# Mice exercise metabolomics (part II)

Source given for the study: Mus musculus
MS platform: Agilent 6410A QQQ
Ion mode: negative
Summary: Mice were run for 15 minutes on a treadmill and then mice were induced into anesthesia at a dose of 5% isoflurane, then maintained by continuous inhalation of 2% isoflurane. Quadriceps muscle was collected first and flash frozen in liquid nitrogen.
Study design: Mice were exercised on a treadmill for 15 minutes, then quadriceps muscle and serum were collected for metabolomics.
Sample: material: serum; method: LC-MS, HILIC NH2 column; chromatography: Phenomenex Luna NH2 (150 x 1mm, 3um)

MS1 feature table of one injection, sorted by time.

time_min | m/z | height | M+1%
4.52 | 177.044 | 1.1e3 | -
4.52 | 211.065 | 9.4e2 | -
4.52 | 594.959 | 8.5e2 | -
4.52 | 276.049 | 8.1e2 | -
4.52 | 331.100 | 7.0e2 | -
4.53 | 430.972 | 7.2e2 | -
4.53 | 480.973 | 6.9e2 | -
4.55 | 316.062 | 9.6e2 | -
4.55 | 213.186 | 7.1e2 | -
4.57 | 209.935 | 9.9e2 | -
4.57 | 311.911 | 8.7e2 | -
4.58 | 257.928 | 7.6e2 | -
4.58 | 855.977 | 7.6e2 | -
4.60 | 209.068 | 1.1e3 | -
4.60 | 329.095 | 1.0e3 | -
4.62 | 234.924 | 8.8e2 | -
4.62 | 276.932 | 7.4e2 | -
4.63 | 336.900 | 1.2e3 | -
4.63 | 234.006 | 8.3e2 | -
4.65 | 263.057 | 2.0e3 | 20
4.67 | 134.896 | 2.2e3 | -
4.67 | 314.910 | 1.0e3 | -
4.68 | 257.924 | 9.3e2 | -
4.68 | 365.032 | 9.3e2 | -
4.70 | 248.045 | 2.2e3 | -
4.70 | 280.987 | 1.0e3 | -
4.72 | 380.977 | 1.0e3 | -
4.72 | 347.094 | 7.4e2 | -
4.73 | 326.035 | 8.7e2 | -
4.73 | 276.051 | 8.6e2 | -
4.73 | 250.042 | 8.5e2 | -
4.75 | 286.105 | 7.3e2 | -
4.77 | 136.893 | 1.3e3 | -
4.77 | 121.030 | 1.0e3 | -
4.77 | 594.966 | 8.5e2 | -
4.78 | 312.910 | 2.0e3 | -
4.78 | 199.806 | 1.4e3 | -
4.80 | 444.977 | 9.4e2 | -
4.80 | 705.993 | 6.9e2 | -
4.82 | 250.045 | 1.0e3 | -
4.82 | 276.056 | 8.0e2 | -
4.82 | 430.978 | 7.7e2 | -
4.82 | 352.856 | 7.2e2 | -
4.83 | 330.082 | 1.1e3 | -
4.83 | 297.186 | 7.1e2 | -
4.85 | 234.006 | 7.3e2 | -
4.85 | 276.935 | 6.9e2 | -
4.87 | 230.988 | 1.8e3 | -
4.87 | 181.009 | 1.6e3 | -
4.87 | 339.036 | 1.1e3 | -
4.87 | 285.185 | 8.5e2 | -
4.88 | 211.066 | 9.4e2 | -
4.88 | 262.067 | 7.2e2 | -
4.90 | 195.812 | 2.1e3 | -
4.90 | 194.907 | 1.7e3 | -
4.90 | 644.960 | 1.1e3 | -
4.92 | 331.100 | 9.0e2 | -
4.93 | 744.954 | 8.2e2 | -
4.95 | 241.219 | 9.9e2 | -
4.95 | 233.929 | 8.2e2 | -
4.97 | 544.965 | 8.7e2 | -
4.97 | 334.151 | 7.4e2 | -
4.98 | 235.182 | 1.1e3 | -
4.98 | 234.924 | 8.0e2 | -
5.00 | 329.094 | 1.0e3 | -
5.00 | 326.031 | 9.6e2 | -
5.00 | 174.958 | 8.2e2 | -
5.02 | 330.920 | 2.0e3 | -
5.03 | 271.088 | 1.4e3 | -
5.03 | 316.063 | 8.1e2 | -
5.05 | 177.042 | 1.0e3 | -
5.05 | 259.921 | 9.1e2 | -
5.05 | 92.930 | 7.0e2 | -
5.08 | 286.101 | 9.0e2 | -
5.08 | 341.035 | 8.2e2 | -
5.08 | 330.088 | 7.4e2 | -
5.10 | 332.917 | 1.1e3 | -
5.10 | 234.008 | 8.7e2 | -
5.12 | 211.932 | 7.7e2 | -
5.12 | 388.815 | 7.0e2 | -
5.13 | 262.063 | 8.5e2 | -
5.17 | 276.932 | 8.2e2 | -
5.18 | 494.970 | 1.0e3 | -
5.18 | 394.978 | 8.2e2 | -
5.20 | 313.182 | 9.9e2 | -
5.20 | 185.156 | 8.4e2 | -
5.22 | 257.924 | 1.0e3 | -
5.23 | 330.976 | 1.4e3 | -
5.25 | 199.806 | 1.4e3 | -
5.25 | 336.899 | 1.1e3 | -
5.25 | 135.972 | 9.5e2 | -
5.25 | 430.977 | 7.4e2 | -
5.27 | 444.974 | 9.4e2 | -
5.30 | 265.152 | 9.9e2 | -
5.30 | 331.095 | 8.3e2 | -
5.30 | 174.957 | 7.6e2 | -
5.32 | 121.031 | 1.4e3 | -
5.32 | 330.082 | 8.4e2 | -
5.33 | 248.043 | 1.8e3 | -
5.33 | 138.020 | 8.8e2 | -
